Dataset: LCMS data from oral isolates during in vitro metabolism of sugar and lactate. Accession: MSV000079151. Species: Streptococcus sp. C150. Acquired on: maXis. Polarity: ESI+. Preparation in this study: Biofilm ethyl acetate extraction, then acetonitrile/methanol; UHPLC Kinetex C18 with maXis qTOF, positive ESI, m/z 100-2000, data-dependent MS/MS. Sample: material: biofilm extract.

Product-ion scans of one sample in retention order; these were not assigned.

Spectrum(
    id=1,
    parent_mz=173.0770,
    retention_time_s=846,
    mzs=[134.0959,135.1035,145.0770,148.9767,159.0923,160.9785,171.0265,173.0787],
    intensities=[6,12,5,7,5,8,6,100]
)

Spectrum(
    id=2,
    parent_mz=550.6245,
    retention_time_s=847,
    mzs=[298.3455,299.3469,315.0100,362.9231,494.5464,508.5437,509.5504,547.4331,548.4327,550.6294],
    intensities=[6,3,2,2,2,11,4,5,3,100]
)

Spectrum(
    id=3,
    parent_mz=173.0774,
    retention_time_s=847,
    mzs=[118.0678,128.9834,142.0655,145.0749,150.9731,159.0868,160.1088,173.0785],
    intensities=[11,5,5,7,8,8,5,100]
)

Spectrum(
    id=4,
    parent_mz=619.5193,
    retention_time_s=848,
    mzs=[217.1219,269.9411,270.9697,393.9707,477.9891,539.6563,540.0065,553.4000,616.4731,617.4530],
    intensities=[32,54,32,42,100,41,41,35,39,41]
)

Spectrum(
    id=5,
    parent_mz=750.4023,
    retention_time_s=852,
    mzs=[120.9679,474.9268,693.3868,694.3605,709.3814,710.3851,711.3805,712.3804,713.3885,748.6428],
    intensities=[6,6,7,6,100,36,61,18,9,7]
)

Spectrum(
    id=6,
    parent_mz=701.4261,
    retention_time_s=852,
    mzs=[150.1242,216.9173,226.9516,406.9403,430.9116,465.9209,543.4025,566.8955,698.5989,701.4258],
    intensities=[12,17,41,11,23,10,12,11,11,100]
)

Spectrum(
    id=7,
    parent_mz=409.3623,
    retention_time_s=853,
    mzs=[135.0019,137.1344,149.1347,159.1153,184.0852,270.9783,283.2599,334.1544,407.3379,409.3654],
    intensities=[9,8,6,6,6,8,12,6,8,100]
)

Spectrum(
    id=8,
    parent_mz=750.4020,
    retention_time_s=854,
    mzs=[135.0001,693.3484,694.3415,695.3415,709.3774,709.5783,710.3846,711.3828,712.3798,747.5574],
    intensities=[6,4,5,5,100,4,38,59,29,4]
)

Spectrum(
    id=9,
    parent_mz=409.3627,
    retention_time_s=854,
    mzs=[135.0012,159.1129,216.9254,217.0426,229.0075,270.9747,273.0410,348.3374,407.3822,409.3648],
    intensities=[18,7,9,6,6,11,6,7,6,100]
)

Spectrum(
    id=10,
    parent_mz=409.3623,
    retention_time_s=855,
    mzs=[135.0009,156.9486,172.0352,217.1070,250.1875,283.3102,294.9098,343.2338,367.0655,409.3602],
    intensities=[42,12,13,13,14,15,20,18,17,100]
)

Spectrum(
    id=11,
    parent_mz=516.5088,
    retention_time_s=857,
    mzs=[158.9569,243.9445,260.2015,315.0093,362.9168,381.2984,492.0031,513.5064,514.5261,516.5090],
    intensities=[21,22,12,18,18,10,11,11,18,100]
)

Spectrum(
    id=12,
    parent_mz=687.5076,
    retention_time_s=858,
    mzs=[226.9523,270.9885,271.1425,472.9182,619.5236,620.5331,621.5481,647.4609,685.3574,685.4313],
    intensities=[17,12,12,12,100,65,14,16,12,42]
)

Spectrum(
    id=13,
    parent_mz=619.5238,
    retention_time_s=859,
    mzs=[106.9500,134.9983,150.1253,195.9516,413.9741,455.9903,475.9918,540.0019,617.4760,619.5295],
    intensities=[17,19,19,18,18,40,17,20,36,100]
)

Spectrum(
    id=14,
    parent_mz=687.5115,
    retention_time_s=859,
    mzs=[135.0010,270.9803,508.9034,535.9536,619.5219,620.5314,621.5356,648.4570,685.4323,685.6348],
    intensities=[15,8,8,8,100,40,13,8,17,8]
)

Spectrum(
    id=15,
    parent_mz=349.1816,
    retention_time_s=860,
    mzs=[164.1400,213.0033,226.9487,261.1495,309.2078,319.8064,334.1430,347.1492,347.1789,349.1825],
    intensities=[19,11,10,9,10,8,9,7,8,100]
)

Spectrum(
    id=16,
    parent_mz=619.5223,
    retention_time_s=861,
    mzs=[291.9437,329.9616,393.9629,395.9742,455.9803,558.0189,581.4479,617.4796,617.5864,619.5214],
    intensities=[21,21,29,20,22,35,27,25,21,100]
)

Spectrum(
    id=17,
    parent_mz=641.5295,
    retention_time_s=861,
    mzs=[150.1266,352.8983,359.2155,420.8842,479.3502,599.4732,600.4819,602.5011,639.4145,641.5289],
    intensities=[36,17,38,15,17,20,21,16,25,100]
)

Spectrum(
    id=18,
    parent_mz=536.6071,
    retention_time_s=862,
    mzs=[135.0024,226.9534,229.1004,264.2655,265.9686,282.2857,284.2993,284.3290,362.9509,536.6099],
    intensities=[24,12,14,23,22,12,12,11,11,100]
)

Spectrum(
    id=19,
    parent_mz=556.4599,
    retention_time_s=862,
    mzs=[147.0829,216.9161,226.9489,270.9786,352.8924,420.8798,426.8990,516.5168,553.4106,556.4623],
    intensities=[13,13,18,17,28,28,18,28,26,100]
)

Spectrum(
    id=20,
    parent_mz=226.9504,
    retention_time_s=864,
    mzs=[111.1151,158.9614,163.9691,167.1392,170.1554,184.2060,185.0988,210.1100,212.1327,225.2040],
    intensities=[43,38,51,42,36,100,36,57,42,36]
)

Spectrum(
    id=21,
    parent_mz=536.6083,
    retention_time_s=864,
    mzs=[129.9829,197.9680,266.2914,282.3190,284.2933,380.9550,401.9357,499.3094,533.4589,536.6065],
    intensities=[8,9,8,9,8,9,8,8,8,100]
)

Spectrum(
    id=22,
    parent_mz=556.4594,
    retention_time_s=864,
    mzs=[137.1015,158.9695,226.9516,227.9541,255.2301,418.9629,486.1010,516.3425,554.8788,556.4570],
    intensities=[19,22,47,23,19,19,20,20,18,100]
)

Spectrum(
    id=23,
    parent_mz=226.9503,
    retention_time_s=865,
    mzs=[136.1108,154.0648,158.9636,161.0189,167.1449,167.1744,184.2077,197.1041,204.9967,224.1961],
    intensities=[52,68,100,59,71,70,56,57,56,57]
)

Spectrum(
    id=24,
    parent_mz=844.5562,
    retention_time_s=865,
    mzs=[135.0032,136.1153,150.1274,151.1221,158.9682,226.9477,401.9293,505.8870,723.8514,761.5820],
    intensities=[18,10,100,11,12,15,9,10,9,9]
)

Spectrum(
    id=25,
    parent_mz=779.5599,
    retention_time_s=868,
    mzs=[226.9496,227.9544,270.9853,341.2597,393.9249,472.9008,491.3542,711.3958,776.5426,779.5588],
    intensities=[21,16,24,15,15,15,16,15,18,100]
)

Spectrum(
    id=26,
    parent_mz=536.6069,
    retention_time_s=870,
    mzs=[136.0039,214.2163,226.9529,265.2372,282.2691,282.3193,284.3535,404.9189,534.5815,536.6070],
    intensities=[10,11,11,9,10,10,13,10,9,100]
)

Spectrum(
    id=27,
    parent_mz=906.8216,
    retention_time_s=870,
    mzs=[150.1254,158.9654,226.9494,430.9111,494.5658,634.8782,770.8575,774.5298,779.5781,903.7217],
    intensities=[25,17,100,23,22,15,20,26,17,15]
)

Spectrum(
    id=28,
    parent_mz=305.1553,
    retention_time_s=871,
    mzs=[150.1353,262.1544,284.1116,303.1454,305.1570],
    intensities=[8,7,9,7,100]
)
